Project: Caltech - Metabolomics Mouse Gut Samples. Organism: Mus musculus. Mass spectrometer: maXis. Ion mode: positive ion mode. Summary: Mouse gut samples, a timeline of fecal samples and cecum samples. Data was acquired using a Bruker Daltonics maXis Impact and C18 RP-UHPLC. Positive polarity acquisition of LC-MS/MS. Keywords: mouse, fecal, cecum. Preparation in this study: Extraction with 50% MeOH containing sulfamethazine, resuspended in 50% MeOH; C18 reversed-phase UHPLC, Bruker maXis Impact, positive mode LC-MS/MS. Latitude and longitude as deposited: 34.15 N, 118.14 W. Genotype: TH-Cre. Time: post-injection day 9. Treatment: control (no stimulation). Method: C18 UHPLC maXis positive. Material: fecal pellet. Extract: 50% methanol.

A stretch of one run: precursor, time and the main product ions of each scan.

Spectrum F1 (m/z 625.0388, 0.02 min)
(622.0290,100), (623.0316,20), (540.0066,12), (477.9896,4), (558.0172,4)

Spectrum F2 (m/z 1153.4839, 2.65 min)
(190.1079,100), (218.0669,47), (346.1140,32), (1153.4840,26), (364.1252,22), (286.0933,15), (191.1094,13), (100.0748,10), (304.1046,10), (219.0745,6)

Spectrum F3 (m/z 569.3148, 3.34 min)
(569.3135,100), (245.1130,12)

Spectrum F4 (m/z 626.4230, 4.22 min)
(623.0320,100), (624.0344,25), (541.0101,11), (559.0195,6), (478.9858,5)

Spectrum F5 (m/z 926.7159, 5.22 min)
(926.7157,100), (926.5430,4)

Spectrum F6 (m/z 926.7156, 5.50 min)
(926.7220,100), (908.6934,2), (909.7200,2)

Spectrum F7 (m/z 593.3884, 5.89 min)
(593.3868,100)

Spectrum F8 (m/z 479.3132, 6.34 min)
(479.3128,100)

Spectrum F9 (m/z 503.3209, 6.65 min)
(503.3210,100), (445.3142,23), (446.3148,4), (161.1309,3), (501.2742,2)

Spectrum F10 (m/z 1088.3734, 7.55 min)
(644.0110,100), (467.3499,77), (468.3539,32), (645.0182,17)

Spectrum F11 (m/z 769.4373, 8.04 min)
(769.4319,100), (497.2770,10), (681.3880,9), (295.1479,7), (585.2859,6), (498.2777,6), (567.3163,5), (409.2213,5)

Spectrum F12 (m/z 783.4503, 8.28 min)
(783.4522,100), (497.2723,8), (511.2961,6), (695.3804,3), (682.3856,3), (225.1163,3), (313.1245,3)

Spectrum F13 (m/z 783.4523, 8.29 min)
(783.4492,100), (497.2815,7), (409.2215,5), (295.1577,4), (695.4122,3), (111.0045,3), (581.3322,3)

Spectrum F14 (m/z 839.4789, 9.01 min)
(839.4760,100), (751.4101,6), (567.3154,5), (655.3292,4), (752.4189,4), (479.2627,4), (568.3132,3), (167.1075,2)

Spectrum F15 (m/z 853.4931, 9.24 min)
(853.4913,100), (765.4460,4), (295.1516,3), (479.2612,3), (567.3090,3), (581.3240,2), (669.3474,2), (383.1693,2), (751.4280,2), (493.2833,1)

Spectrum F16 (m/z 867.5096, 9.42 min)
(867.5115,100), (765.4363,7), (309.1653,5), (669.3514,4), (780.4858,3)

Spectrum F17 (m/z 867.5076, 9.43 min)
(867.5064,100), (581.3314,6), (779.4493,4), (295.1512,4), (765.4301,3), (309.1656,3), (493.2742,3)

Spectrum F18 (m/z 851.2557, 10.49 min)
(355.0704,100), (371.1004,35), (359.0301,31), (299.0627,29), (223.0640,22), (356.0707,21), (429.0869,19), (357.0705,19), (285.0096,15), (281.0542,14)

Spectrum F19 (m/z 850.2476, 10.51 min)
(355.0706,100), (356.0698,40), (359.0313,29), (299.0613,29), (341.0182,25), (371.1027,24), (285.0109,18), (429.0894,15), (281.0492,14), (223.0635,14)

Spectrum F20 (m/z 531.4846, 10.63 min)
(531.4869,100), (381.7997,5)

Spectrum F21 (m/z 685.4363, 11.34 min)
(685.4377,100)

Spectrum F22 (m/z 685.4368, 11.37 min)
(685.4375,100), (559.5176,1)

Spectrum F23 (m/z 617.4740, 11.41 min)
(559.5163,100), (560.5195,28), (540.0062,16), (558.0199,7), (216.9226,5), (477.9925,5), (561.5208,5), (476.0007,5)

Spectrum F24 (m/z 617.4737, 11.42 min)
(559.5173,100), (560.5248,40), (540.0105,17), (615.5818,13), (477.9929,9), (558.0126,8), (393.9675,7), (475.9912,7), (455.9849,6)

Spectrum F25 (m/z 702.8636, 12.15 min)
(226.9516,100), (158.9644,22), (362.9274,16), (294.9392,7), (90.9767,7), (430.9142,6)
